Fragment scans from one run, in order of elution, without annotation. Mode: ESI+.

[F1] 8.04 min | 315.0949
- SMALL (up to 15%): 300.0709, 207.0349, 270.9926, 223.0272
- LARGE (over 15%): 283.0301, 267.0008, 225.0428, 265.0204, 284.0293, 299.0626, 248.9888, 266.0215, 285.0299, 281.0511, 268.0009, 227.0224, 301.0598, 269.0009

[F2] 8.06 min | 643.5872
- SMALL (up to 15%): 393.3107, 407.3035, 389.2808, 581.3988, 372.2883
- LARGE (over 15%): 391.3062, 392.3083, 373.2988, 643.5815

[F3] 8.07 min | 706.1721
- LARGE (over 15%): 359.0280, 415.0372, 299.0686, 355.0693, 285.0097, 344.9788, 418.9966, 223.0653, 357.0530, 360.0274, 356.0717, 417.0380, 283.0367, 416.0344, 400.9901, 303.0169, 284.0328, 225.0324

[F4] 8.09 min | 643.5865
- SMALL (up to 15%): 643.5803, 389.2879, 373.2896, 407.2978, 374.2918, 394.2992, 330.1745
- LARGE (over 15%): 391.3063, 392.3080, 393.3028

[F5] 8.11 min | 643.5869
- SMALL (up to 15%): 393.3078, 373.2994, 389.2947, 207.0852, 408.3032, 290.1867, 359.4009, 355.2801, 368.2853, 343.2565, 394.3039, 426.3465, 359.7740
- LARGE (over 15%): 391.3052, 392.3080, 643.5879, 407.3051

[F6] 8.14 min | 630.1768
- SMALL (up to 15%): 357.0683, 359.0274, 373.0779, 207.0369, 361.0342, 286.0143, 303.0170, 283.0263
- LARGE (over 15%): 299.0624, 355.0712, 225.0433, 223.0649, 429.0886, 356.0745, 281.0505, 300.0675, 301.0590, 285.0105

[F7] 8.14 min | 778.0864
- SMALL (up to 15%): 386.2233, 503.2813, 177.0095, 541.1460, 199.1012, 690.3881, 711.0759, 502.2206, 583.0189, 208.1410, 452.2818, 340.2338, 369.2842, 298.9176, 321.1315
- LARGE (over 15%): 693.9851, 254.9520, 694.9930

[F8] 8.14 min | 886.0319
- SMALL (up to 15%): 225.0410, 864.7846, 837.0002, 541.2906, 829.4521, 267.1974, 851.6166, 291.2247, 695.4730, 349.2654, 833.6111
- LARGE (over 15%): 843.9827, 325.2784, 543.0953, 397.2735, 538.3099, 539.0444, 563.4952

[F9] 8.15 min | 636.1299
- LARGE (over 15%): 300.0588, 355.0769, 227.0255, 302.0669, 309.1873, 242.1602, 362.0431, 234.8406, 300.8627, 348.2928, 266.9962, 286.0160, 361.0373, 376.0758, 360.0481, 269.0068, 363.0394, 184.0697

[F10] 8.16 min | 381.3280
- SMALL (up to 15%): 365.2900, 232.0779, 360.1776, 191.1197, 251.1378, 364.3208, 259.0191, 223.1475, 173.0621, 236.1534, 241.1930, 359.7908, 244.2035, 324.3516, 363.2299, 282.2725
- LARGE (over 15%): 381.3267, 363.3185

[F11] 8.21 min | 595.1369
- SMALL (up to 15%): 393.1682, 373.0846, 515.3944, 387.2715
- LARGE (over 15%): 299.0612, 225.0435, 300.0610, 223.0619, 281.0504, 285.0126, 355.0713, 357.0630, 301.0619, 300.0966, 303.1392, 277.0942, 339.1942, 226.0585

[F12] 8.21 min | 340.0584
- SMALL (up to 15%): 231.2121, 257.2661, 245.1076, 211.1073, 276.9779, 221.1144, 225.1603, 338.2698, 297.1597, 269.0864, 322.2886, 253.1956, 326.0192
- LARGE (over 15%): 340.0577, 225.0392

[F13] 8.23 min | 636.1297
- SMALL (up to 15%): 619.1176, 359.0612, 285.0013, 356.0722, 227.0400, 345.0125, 357.0743, 311.0299, 223.0620, 360.0582, 226.0542, 293.0354, 369.2386, 436.4578, 476.3286
- LARGE (over 15%): 636.1284, 358.0694, 301.0613

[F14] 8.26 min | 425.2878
- SMALL (up to 15%): 297.2329, 405.2397, 258.2122, 201.0930, 247.1393, 253.2513, 282.2870, 326.2176, 186.1381, 409.2634, 405.3164, 295.2413, 233.0711, 341.2740, 240.1822, 207.0744, 388.4109
- LARGE (over 15%): 425.2900

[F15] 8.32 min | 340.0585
- SMALL (up to 15%): 197.0468, 225.0361, 256.2640, 185.1399, 287.1585, 231.0901, 320.0470, 253.1027, 212.0718, 301.2934
- LARGE (over 15%): 340.0565

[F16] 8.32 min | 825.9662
- SMALL (up to 15%): 823.5734, 739.9586, 575.5016, 552.5121, 363.2606, 417.3480, 573.4471, 525.3399, 568.1008, 474.2046, 823.6450, 189.1292, 551.2731, 252.1945, 544.3365, 783.9360, 581.9389
- LARGE (over 15%): 825.9701

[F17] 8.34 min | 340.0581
- SMALL (up to 15%): 207.1195, 197.0346, 178.0964, 256.9186, 229.0987, 257.1951, 295.1098
- LARGE (over 15%): 340.0591

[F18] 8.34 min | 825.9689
- SMALL (up to 15%): 757.0554, 313.2691, 693.9582, 370.2352, 301.1851, 651.4802, 538.4091, 823.5929, 470.7122, 530.2126, 823.0151, 527.3376, 743.5189, 823.5000
- LARGE (over 15%): 825.9766, 822.0165, 339.0464, 641.4401

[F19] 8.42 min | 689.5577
- SMALL (up to 15%): 535.4294
- LARGE (over 15%): 331.3100, 523.4217, 516.4094, 514.5004, 371.1167, 181.0496, 305.1547, 209.0810, 514.8979, 505.8990, 533.4639, 254.9813, 514.3879, 225.0433, 295.0926, 422.1789, 545.4437

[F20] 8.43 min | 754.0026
- SMALL (up to 15%): 712.9574, 675.9999, 714.9592, 429.3161, 645.4315, 490.6780, 699.1180, 477.2163, 535.2380, 302.1407, 630.4711, 476.0352, 206.9996, 437.3296, 279.1556, 473.2576
- LARGE (over 15%): 711.9561, 713.9581

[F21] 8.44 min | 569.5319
- SMALL (up to 15%): 551.5101, 295.3041, 553.4999, 552.5192, 297.2923, 314.2872, 299.3399, 313.2964, 353.3875, 306.1561, 219.2070, 303.2242, 409.2833, 450.4793, 285.1859, 400.9812
- LARGE (over 15%): 569.5328, 317.2520

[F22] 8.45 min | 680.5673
- LARGE (over 15%): 368.2840, 597.9515, 350.2722, 598.9525, 353.2831, 325.2631, 677.5370, 677.4250, 585.5081, 341.3058, 447.2354, 359.4387, 359.7818, 346.1856, 350.7704, 360.2848, 677.5052, 416.3247

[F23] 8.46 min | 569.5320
- SMALL (up to 15%): 317.2487, 318.2551, 552.5291, 551.5172, 313.2920, 279.0878, 331.2082, 349.3138, 214.0045, 331.2940, 257.0951, 299.2502, 240.9672, 293.2759, 313.1937, 225.2044, 229.0039
- LARGE (over 15%): 569.5333

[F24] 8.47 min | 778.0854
- SMALL (up to 15%): 694.9966, 635.5002, 250.1718, 419.0103, 412.2544, 541.9651, 356.0694, 289.9420, 597.1881, 315.0748, 743.4104, 763.4507, 395.3170, 479.2762, 328.8888
- LARGE (over 15%): 693.9908, 355.0692, 475.0055

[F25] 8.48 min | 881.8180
- SMALL (up to 15%): 359.1964, 295.1181, 534.9589, 632.8312, 495.3876, 583.4858, 367.2892, 625.4980, 494.1860
- LARGE (over 15%): 864.8021, 863.8070, 843.9714, 865.8132, 643.5957, 250.1778, 178.1180, 469.3378, 834.5474

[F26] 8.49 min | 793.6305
- SMALL (up to 15%): 748.9420, 748.0462, 222.1786, 236.1693, 747.9348, 321.1269, 401.2505, 710.9337, 248.1543, 363.3031, 399.7919, 591.2683, 750.9455, 221.1732, 503.2137, 366.8382
- LARGE (over 15%): 250.1763, 321.2400

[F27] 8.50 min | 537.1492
- SMALL (up to 15%): 303.0209, 226.0448, 287.0048, 373.0782, 207.0342, 283.0281, 227.0197, 359.0265
- LARGE (over 15%): 355.0682, 285.0084, 299.0607, 286.0096, 225.0451, 223.0636, 281.0525, 266.9978, 356.0675, 300.0641

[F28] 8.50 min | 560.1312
- SMALL (up to 15%): 226.0433, 300.0639, 288.0101, 302.0601, 224.0618, 286.0161, 225.0684, 356.0729, 225.0399, 289.0107, 282.0464
- LARGE (over 15%): 560.1343, 301.0615, 357.0656, 358.0696, 359.0630, 227.0375, 287.0086

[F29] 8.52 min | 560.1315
- SMALL (up to 15%): 223.0616, 225.0417, 288.0081, 357.0664, 302.0642, 226.0436, 300.0602, 356.0681, 303.0555, 285.0089, 299.0592
- LARGE (over 15%): 560.1315, 358.0681, 287.0079, 225.0643, 301.0601, 359.0650, 227.0428

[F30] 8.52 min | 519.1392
- SMALL (up to 15%): 239.0911, 347.9661, 222.0811, 319.0928, 360.0280, 194.1298, 267.0326, 299.1128
- LARGE (over 15%): 299.0626, 281.0529, 344.9738, 326.9659, 359.0264, 301.0624, 282.0562, 225.0459, 300.0617, 265.0168

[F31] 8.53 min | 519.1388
- SMALL (up to 15%): 345.9821, 266.9985, 355.0744, 405.2646, 346.9690, 327.9737, 281.0800, 283.0443, 285.0087, 239.1070, 327.2894
- LARGE (over 15%): 299.0624, 344.9781, 300.0624, 281.0514, 326.9638, 301.0560, 359.0327

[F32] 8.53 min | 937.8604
- SMALL (up to 15%): 230.1152, 554.3555, 401.9825, 344.7745, 934.9098, 670.5051, 562.8750, 223.0587, 629.9521, 891.5994, 241.0433, 719.4594
- LARGE (over 15%): 937.8676, 435.2730, 247.0156, 436.2852, 919.8567, 668.9670

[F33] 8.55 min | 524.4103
- SMALL (up to 15%): 225.1095, 298.1380, 189.0165, 284.0592, 317.1378, 369.2925, 451.0651, 402.1829, 175.1533, 502.1972, 210.1900, 254.9642, 466.4211, 211.0105, 267.0040
- LARGE (over 15%): 522.5987, 271.2729, 190.0970

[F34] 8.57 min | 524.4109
- SMALL (up to 15%): 298.3507, 506.3507, 443.2278, 303.0781, 313.2737, 374.0992, 275.2638, 367.7724, 405.2236, 439.2282, 429.3330, 460.8249, 522.6641
- LARGE (over 15%): 522.5953, 211.0905, 326.2164, 215.0358, 508.3475

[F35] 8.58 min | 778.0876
- SMALL (up to 15%): 223.0622, 359.0305, 744.5909, 731.5646, 775.5576, 584.0322, 579.9750, 226.2137, 362.1301, 356.3576, 401.0190, 489.0563, 492.1834, 751.4509, 357.0484
- LARGE (over 15%): 693.9860, 415.0399, 418.9942

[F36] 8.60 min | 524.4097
- SMALL (up to 15%): 225.0560, 375.9455, 283.2662, 289.2653, 477.8176, 337.0363, 285.0104, 243.2381, 292.2987, 399.1700, 521.3400, 331.3068, 314.2860, 354.7361, 429.3365, 226.9448
- LARGE (over 15%): 522.5930, 524.4139

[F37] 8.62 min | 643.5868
- SMALL (up to 15%): 407.3027, 393.3059, 408.3057, 641.4183
- LARGE (over 15%): 391.3051, 392.3085, 643.5880

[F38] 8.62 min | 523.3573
- SMALL (up to 15%): 211.0948, 246.9565, 187.1096, 485.3233, 261.2553, 496.3324, 495.8267, 439.3148, 361.2030, 223.0060, 265.1530, 270.1896, 343.1660, 448.2105
- LARGE (over 15%): 523.3612, 313.2741, 267.1174, 299.0633

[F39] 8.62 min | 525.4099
- SMALL (up to 15%): 506.3984, 404.2241, 509.4078, 300.0647, 441.7937, 390.2120, 522.2191, 440.8166, 214.0289, 305.1876, 523.2191, 349.3050
- LARGE (over 15%): 523.3616, 522.5905, 523.5895, 313.2713, 211.0979, 255.9888

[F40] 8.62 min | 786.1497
- SMALL (up to 15%): 359.0563, 299.0634, 357.0682, 288.0038, 349.9811, 435.2448, 589.5505, 207.0418, 441.3199, 770.6975, 355.0797, 361.0259, 225.0421, 342.0134, 607.2848, 769.6906
- LARGE (over 15%): 786.1481, 747.9368

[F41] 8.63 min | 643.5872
- SMALL (up to 15%): 393.3103, 389.2889, 373.2933
- LARGE (over 15%): 391.3057, 392.3075, 407.3006, 643.5915

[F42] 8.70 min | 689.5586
- LARGE (over 15%): 331.3018, 523.9088, 524.4053, 313.2804, 268.9966, 377.2680, 266.9959, 381.2939, 525.9102, 274.1051, 523.4185, 388.2414, 575.5085, 366.7622, 211.0896, 251.1193, 368.7735, 225.2200

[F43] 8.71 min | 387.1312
- SMALL (up to 15%): 283.0347, 225.0432, 385.2760, 227.0143, 285.0323, 333.1392, 370.1055, 326.0201, 278.9760, 304.3174, 368.3842, 384.3276, 313.2784, 209.0112
- LARGE (over 15%): 299.0634, 281.0505, 301.0594, 300.0675

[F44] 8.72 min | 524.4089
- SMALL (up to 15%): 350.3057, 272.2500, 460.8190, 488.3235, 304.1930, 369.2357
- LARGE (over 15%): 522.5965, 521.4405, 490.1601, 332.3071, 247.1671, 249.1385, 353.1662, 209.9934, 269.9073, 374.1029, 420.2039, 290.1134

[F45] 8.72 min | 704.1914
- SMALL (up to 15%): 281.0514, 224.0634, 286.0100, 430.0938, 226.0403, 342.0172
- LARGE (over 15%): 299.0613, 355.0704, 356.0696, 225.0423, 359.0283, 223.0641, 429.0868, 357.0659, 300.0627, 341.0182, 360.0295, 285.0068

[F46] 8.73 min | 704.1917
- SMALL (up to 15%): 282.0547, 300.0643, 285.0103, 341.0145, 301.0625, 360.0307, 430.0872, 361.0264, 207.0310
- LARGE (over 15%): 355.0696, 299.0616, 223.0618, 359.0298, 356.0708, 225.0425, 429.0874, 281.0502, 357.0661

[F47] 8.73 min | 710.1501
- SMALL (up to 15%): 284.0454, 227.0191, 431.0977, 357.0573, 224.0609, 356.0677, 268.9960, 361.0255, 343.0138, 358.0706, 430.0875, 288.0069, 300.0623, 432.0975, 707.1845, 283.0472
- LARGE (over 15%): 710.1445, 331.3042

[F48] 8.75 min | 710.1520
- SMALL (up to 15%): 281.0194, 221.0144, 265.1424, 523.4166, 358.0769, 309.2108, 355.2864, 665.0765, 359.2573, 301.0578, 431.0888, 192.9795
- LARGE (over 15%): 710.1514, 331.3015, 357.0668, 356.0751, 223.0585, 377.7755

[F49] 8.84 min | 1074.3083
- LARGE (over 15%): 355.0776, 371.1054, 356.0703, 359.0260, 357.0677, 429.0890, 523.4735, 430.0899, 373.0843, 281.0543, 299.0604, 300.0595, 431.0882, 226.0460, 577.1324, 491.3556, 423.0160, 432.0774

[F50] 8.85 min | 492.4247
- LARGE (over 15%): 239.1115, 476.3962, 392.3170, 377.3530, 475.3415, 429.2308, 323.1288, 240.1149, 259.2150, 225.0445, 198.1799, 490.3724, 373.3067, 223.0947, 433.2932, 250.9185, 229.1956, 407.2999

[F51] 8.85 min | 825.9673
- SMALL (up to 15%): 783.9362, 523.6766, 229.9228, 459.5020, 306.8664, 253.1574, 682.2145, 283.1873, 822.0175, 359.0365, 479.2666, 495.3039, 211.1126, 823.0722, 529.3570, 281.0528, 714.9179
- LARGE (over 15%): 825.9638

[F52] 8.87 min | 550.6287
- SMALL (up to 15%): 225.0361, 168.9379, 256.8115, 228.9943, 351.0211, 368.2772, 426.2929, 389.1877, 239.0957, 222.9138, 417.3301, 477.2632, 204.1787, 493.2060, 268.3026, 298.3561, 523.9446
- LARGE (over 15%): 550.6294

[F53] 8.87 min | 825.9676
- SMALL (up to 15%): 363.1943, 385.2364, 624.4233, 552.4905, 551.2328, 822.0537, 446.3775, 766.5449, 783.9199, 256.8369, 809.2401, 551.4999, 188.0344, 823.7770, 693.9464, 527.1476, 567.4967
- LARGE (over 15%): 825.9662

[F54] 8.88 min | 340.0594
- SMALL (up to 15%): 197.0473, 227.8552, 283.0563, 227.1876, 338.2969, 185.8890, 323.2053, 285.0484, 253.2079, 256.2473, 221.0538
- LARGE (over 15%): 340.0572, 225.0358

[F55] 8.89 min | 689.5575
- SMALL (up to 15%): 421.2488, 687.4310, 314.2879, 524.4031, 269.0004, 643.5804, 313.3008, 360.2526, 368.7630, 366.7669, 474.8587, 349.3087, 368.2726, 575.4981
- LARGE (over 15%): 331.3029, 266.9976, 252.9833, 523.4173

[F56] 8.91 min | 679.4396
- SMALL (up to 15%): 677.4239, 491.3320, 505.3565, 368.7921, 368.2826, 506.3559, 676.4210, 634.5063, 211.0915, 357.1723, 585.4849, 304.9873, 563.4667, 493.2484, 359.9241
- LARGE (over 15%): 679.4369, 597.9366, 359.2775

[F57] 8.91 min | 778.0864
- SMALL (up to 15%): 694.9879, 589.4883, 299.2563, 357.9511, 615.2477, 775.5656, 250.1869, 476.1952, 282.0474, 665.4847, 498.3810, 699.1413, 607.0078, 411.2560, 455.2950, 207.2107, 740.3763
- LARGE (over 15%): 693.9891

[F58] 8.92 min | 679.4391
- SMALL (up to 15%): 599.9542, 677.5245, 294.1739, 360.2343, 465.9264, 248.2469, 215.1780, 352.2759, 677.4407, 350.2761, 317.1773
- LARGE (over 15%): 679.4354, 597.9519, 368.2892, 313.2701, 353.2799, 350.7725, 359.2816

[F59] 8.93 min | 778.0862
- SMALL (up to 15%): 523.4642, 195.0419, 411.3672, 750.5059, 177.1272, 226.0428, 647.0897, 236.0925
- LARGE (over 15%): 693.9889, 297.0838, 359.0272, 301.1381, 355.0617, 444.2162, 694.9948, 324.3685, 239.2337, 433.3077

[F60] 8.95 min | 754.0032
- SMALL (up to 15%): 751.5285, 210.2153, 432.3346, 751.1934, 495.4651, 242.9405, 430.6878, 596.1259, 752.1704, 717.4050, 751.4659, 752.4056, 173.0060, 210.0004, 316.0577
- LARGE (over 15%): 711.9581, 713.9676, 712.9643

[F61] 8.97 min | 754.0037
- SMALL (up to 15%): 711.8160, 332.2120, 675.9821, 217.1125, 263.1378, 697.5159, 207.0043, 447.1326, 492.0764, 457.0828, 586.4438, 247.1434, 289.0830, 708.0185, 457.3047
- LARGE (over 15%): 711.9619, 713.9541, 712.9711

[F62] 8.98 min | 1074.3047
- LARGE (over 15%): 355.0681, 371.1009, 429.0950, 357.0661, 300.0621, 445.1162, 359.0281, 299.0626, 373.0998, 281.0546, 297.0867, 430.0928, 341.0314, 356.0627, 285.0134, 431.0895, 362.0220, 415.0303

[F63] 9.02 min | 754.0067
- SMALL (up to 15%): 751.5135, 561.4999, 237.1169, 728.5190, 569.2971, 533.1450, 242.8544, 296.0014, 287.0817, 512.3519, 615.5560, 188.9897, 585.9722, 751.3745, 750.4526
- LARGE (over 15%): 711.9570, 713.9614, 712.9684

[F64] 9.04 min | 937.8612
- SMALL (up to 15%): 378.7912, 247.0097, 184.0792, 383.9505, 750.5446, 645.5743, 893.5905, 177.0770, 661.8303, 611.5994, 449.2951, 343.1956, 229.0069, 777.4578
- LARGE (over 15%): 937.8559, 935.1634, 936.1657, 197.0158

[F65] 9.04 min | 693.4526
- SMALL (up to 15%): 437.2218, 691.5174, 205.0225, 331.2975, 506.3521, 691.4354, 211.1073, 388.2360, 390.2312, 575.4011, 531.0328, 200.0427, 200.0879, 483.3582, 233.1165, 415.1128
- LARGE (over 15%): 693.4570, 505.3513

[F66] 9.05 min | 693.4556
- SMALL (up to 15%): 233.1792, 506.3558, 691.4982, 483.3641, 469.3779, 420.9980, 217.1070, 234.9354, 268.9930, 592.4666, 651.8879, 331.3036, 691.4200, 390.2402, 437.2188, 443.1277
- LARGE (over 15%): 693.4536, 505.3392

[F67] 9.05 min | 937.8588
- SMALL (up to 15%): 335.1803, 469.2828, 426.7965, 563.0875, 435.2743, 451.3049, 412.7300, 935.5774
- LARGE (over 15%): 937.8543, 935.1491, 936.1882, 247.0134, 449.2957, 213.0129, 936.1436, 329.9718, 468.1366, 230.9726

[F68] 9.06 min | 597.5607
- SMALL (up to 15%): 595.3563, 220.1794, 331.2990, 299.0902, 577.3134, 316.2304, 479.8612, 329.2914, 339.1749, 346.2914, 289.8599, 575.2866, 420.8015, 257.1542, 215.1195
- LARGE (over 15%): 597.5601, 345.2832, 255.1752

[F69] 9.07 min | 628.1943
- SMALL (up to 15%): 281.0504, 300.0627, 303.0183, 301.0611, 287.0063, 373.0830, 371.1007, 286.0114, 360.0284
- LARGE (over 15%): 355.0696, 299.0617, 285.0097, 359.0291, 223.0627, 356.0707, 357.0663, 225.0412, 267.0006

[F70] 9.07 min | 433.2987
- SMALL (up to 15%): 267.0824, 431.2518, 374.0118, 325.2866, 214.9851, 234.9931, 231.9840
- LARGE (over 15%): 229.0031, 247.0184, 197.0151, 251.0463, 179.0051, 232.9932, 213.0016, 229.9958, 210.9899, 194.9929, 278.2016

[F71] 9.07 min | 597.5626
- SMALL (up to 15%): 314.2804, 275.2342, 355.0699, 434.3837, 411.2972, 203.1791, 564.3538, 529.3894, 299.1137, 295.3001, 331.3050, 313.3013, 583.5799, 356.0817, 483.9578, 235.1282, 323.3250
- LARGE (over 15%): 597.5593

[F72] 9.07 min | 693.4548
- SMALL (up to 15%): 691.4337, 347.1273, 437.2025, 634.1442, 267.0105, 506.3545, 675.4416, 535.9653, 575.5029, 534.9629, 352.0763, 484.3959, 691.5798, 357.0667, 241.1245
- LARGE (over 15%): 693.4521, 505.3505, 691.5117

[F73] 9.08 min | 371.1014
- SMALL (up to 15%): 303.0214, 265.0225, 281.0509, 267.9958, 283.0279, 269.9815, 282.0470, 250.9637, 259.8944, 324.3198, 199.1510, 299.1127
- LARGE (over 15%): 285.0091, 299.0634, 267.0000, 268.9781, 287.0087, 286.0059

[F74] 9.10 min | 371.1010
- SMALL (up to 15%): 303.0280, 281.0490, 267.9951, 300.0636, 368.4223, 355.0717, 283.0267, 266.0214, 177.1665, 282.0629, 214.0145, 206.1244
- LARGE (over 15%): 285.0091, 268.9772, 299.0589, 267.0007, 286.0101, 287.0045

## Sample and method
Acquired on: maXis
Study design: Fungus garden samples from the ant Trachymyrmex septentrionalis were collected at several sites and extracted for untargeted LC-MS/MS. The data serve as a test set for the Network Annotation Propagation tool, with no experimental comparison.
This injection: run type: blank; method: C18 reversed phase, ESI, maXis Q-TOF
Dataset: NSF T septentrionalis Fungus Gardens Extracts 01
